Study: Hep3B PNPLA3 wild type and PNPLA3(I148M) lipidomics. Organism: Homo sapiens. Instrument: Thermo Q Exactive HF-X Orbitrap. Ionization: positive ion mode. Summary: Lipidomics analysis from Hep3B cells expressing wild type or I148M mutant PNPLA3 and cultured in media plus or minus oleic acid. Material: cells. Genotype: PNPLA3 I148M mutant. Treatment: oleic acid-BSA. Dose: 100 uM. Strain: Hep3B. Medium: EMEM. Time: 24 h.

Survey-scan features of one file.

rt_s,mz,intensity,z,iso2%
910,723.5101,9.9e5,-,-
910,1001.9053,5.8e5,-,-
910,608.1480,5.7e5,-,-
911,703.6545,9.1e5,-,-
911,665.4598,6.6e5,-,-
911,646.5347,5.9e5,-,-
911,617.0112,5.4e5,-,-
912,1254.0232,1.0e6,1,44
912,367.3205,9.3e5,-,-
912,676.5874,7.6e5,-,-
913,643.3137,1.7e6,-,-
913,214.4702,1.2e6,-,-
913,247.2418,1.0e6,-,-
913,341.1232,9.5e5,-,-
913,337.4693,9.1e5,-,-
913,634.8724,7.8e5,-,-
913,644.3287,7.2e5,-,-
913,638.2813,6.2e5,2,-
914,265.2524,2.8e6,1,-
914,658.5097,1.7e6,-,-
914,633.8777,1.5e6,-,-
914,512.4156,1.2e6,-,-
914,628.4993,1.1e6,-,-
914,689.5208,1.1e6,-,-
914,644.4942,1.1e6,-,-
914,704.5573,9.7e5,1,-
914,756.5894,7.3e5,1,-
914,1301.0195,6.8e5,1,-
914,663.4530,3.9e6,1,-
914,705.4969,2.9e6,1,-
914,570.4573,2.2e6,-,-
914,339.2704,8.1e5,-,-
914,773.4852,5.4e5,-,-
914,724.5141,5.3e5,-,-
915,1280.0392,1.9e6,1,54
915,711.5139,1.4e6,1,-
915,847.6390,1.2e6,-,-
915,681.4830,9.1e5,-,-
915,850.6304,6.9e5,-,-
915,770.6504,6.1e5,1,-
915,954.7234,5.9e5,-,-
916,972.7338,6.8e6,1,23
916,1283.1118,2.3e6,1,-
916,361.2733,1.8e6,1,-
916,694.5976,1.2e6,-,-
916,287.2366,1.1e6,-,-
916,630.6184,6.6e5,1,-
916,214.4739,6.0e5,-,-
917,341.3049,7.3e6,1,-
917,798.5999,5.1e6,1,18
917,714.6022,1.8e6,-,-
917,269.2262,5.3e5,-,-
918,824.6151,6.9e6,1,16
918,683.5007,5.5e6,1,19
918,730.5739,4.1e6,1,-
918,1288.0645,3.7e6,1,47
918,552.5712,2.6e6,1,-
918,828.6469,2.1e6,1,18
918,846.6366,2.0e6,-,-
918,836.6152,1.8e6,1,-
918,825.6875,1.6e6,-,-
918,808.6659,1.4e6,1,-
918,584.4729,1.2e6,-,-
918,311.2577,9.7e5,-,-
918,988.7291,8.4e5,1,-
918,890.6623,6.5e5,-,-
918,994.7164,5.8e5,-,-
918,1164.7978,5.2e5,-,-
919,826.6791,3.4e6,1,14
919,668.6170,1.1e6,-,-
919,537.5353,1.0e6,1,-
919,713.6553,6.3e5,-,-
919,632.5974,6.2e5,-,-
920,777.6189,9.7e5,-,-
922,688.5869,2.1e6,1,-
922,693.5428,1.9e6,1,11
922,709.5175,8.0e5,1,-
922,740.6184,5.3e5,1,-
923,776.6159,2.0e6,-,-
923,822.5998,6.3e5,1,-
923,739.5709,5.7e5,-,-
923,587.5485,5.6e5,-,-
923,745.6561,5.7e6,1,10
923,271.1514,1.0e6,-,-
924,723.6015,4.5e6,-,-
924,749.6057,1.1e6,1,-
924,744.6478,9.1e5,-,-
925,802.6318,6.6e6,1,14
925,866.6626,1.4e6,1,-
925,1027.9120,1.3e6,-,-
927,669.5427,3.7e6,1,11
927,685.5171,1.6e6,1,16
927,1156.7698,6.7e5,1,54
927,747.6084,5.6e5,-,-
928,780.5899,6.3e6,1,13
928,664.5872,3.3e6,-,-
928,1134.7870,3.0e6,1,46
928,946.7187,2.6e6,1,23
928,1151.8132,6.4e5,1,63
929,1265.8457,1.2e6,1,31
929,796.6673,6.2e5,1,-
929,1325.8661,6.1e5,1,35
930,620.5975,7.3e6,1,9
930,642.5793,7.0e6,1,12
930,602.5870,6.9e6,1,10
930,664.6354,2.1e6,-,-
930,810.5991,2.0e6,1,-
930,369.3513,8.9e5,1,-
930,658.5541,6.3e5,1,-
931,656.5949,7.8e5,-,-
932,772.6199,2.1e6,-,-
932,892.6512,1.4e6,1,25
932,634.6130,1.3e6,1,-
932,730.6614,9.7e5,-,-
933,578.5871,4.3e6,1,9
933,600.5694,9.7e5,1,-
933,806.6064,9.3e5,1,-
933,622.6273,6.1e5,1,-
934,227.0702,1.4e6,-,-
934,647.4589,1.3e6,1,-
934,1005.8563,1.3e6,-,-
934,707.4910,7.7e5,1,-
934,725.6082,6.9e5,-,-
935,576.5713,5.4e6,1,-
935,594.5818,5.3e6,1,10
935,616.5638,4.6e6,1,9
935,933.2699,2.1e6,-,-
935,934.2703,2.0e6,1,46
935,638.6187,1.3e6,1,-
935,725.6870,8.8e5,1,-
935,632.5340,7.2e5,-,-
935,217.1045,6.4e5,-,-
936,1028.9170,9.9e5,-,-
936,631.5272,8.3e5,-,-
937,626.5717,6.4e5,1,-
938,760.6941,5.8e5,-,-
938,1148.8023,5.4e5,1,-
939,874.6307,2.2e6,1,-
939,713.6644,1.4e6,1,-
939,1054.7063,9.4e5,1,-
940,669.6288,5.3e6,1,13
940,1314.2009,4.6e6,1,-
940,686.6558,4.5e6,1,-
940,684.5686,3.5e6,1,17
940,972.7335,2.7e6,1,19
940,822.6357,2.3e6,1,-
940,610.5910,1.8e6,1,-
940,771.6381,1.4e6,-,-
940,729.6888,9.8e5,1,-
940,1292.2187,9.7e5,1,-
940,652.6222,8.4e5,-,-
940,764.6394,7.4e5,-,-
940,704.6646,5.6e5,-,-
940,1110.7864,5.3e5,1,-
941,649.6603,2.0e6,1,-
941,1479.2706,7.8e5,-,-
941,262.2528,6.7e5,-,-
942,792.6706,7.3e6,1,12
942,848.6524,5.7e6,1,-
942,1481.2728,1.7e6,1,44
942,821.6494,1.1e6,-,-
942,1262.1691,6.1e5,-,-
942,608.5977,5.8e5,-,-
943,576.5709,5.3e6,-,-
943,616.5634,2.7e6,-,-
943,820.5091,2.1e6,-,-
943,595.5851,2.0e6,-,-
943,806.9432,1.9e6,-,-
943,814.6192,1.6e6,-,-
943,795.6732,1.2e6,1,-
943,821.5269,1.1e6,-,-
943,807.9338,9.9e5,-,-
943,446.8326,8.4e5,-,-
943,612.6048,5.4e5,-,-
944,825.1729,9.0e5,-,-
944,916.6771,8.9e5,1,-
944,1645.3404,7.4e5,1,-
944,798.6369,6.8e5,-,-
944,688.6623,6.4e5,-,-
944,1623.3566,5.3e5,-,-
945,748.6210,6.4e6,1,-
945,903.6529,1.6e6,1,-
945,819.6936,1.2e6,1,-
945,426.3191,9.6e5,2,-
945,813.2601,8.4e5,1,-
945,203.4231,7.6e5,-,-
945,1231.0108,5.3e5,2,-
945,870.6324,5.2e5,-,-
945,1626.3619,2.0e6,1,59
945,857.7196,1.5e6,1,-
945,836.1695,1.4e6,-,-
945,214.4710,9.7e5,-,-
945,783.5704,6.3e5,-,-
945,770.6028,5.9e5,-,-
947,852.6402,2.6e6,1,-
947,897.6348,1.2e6,1,-
947,1242.5051,1.2e6,2,-
947,203.4172,9.9e5,-,-
947,971.6399,8.3e5,1,-
947,814.5698,6.1e5,-,-
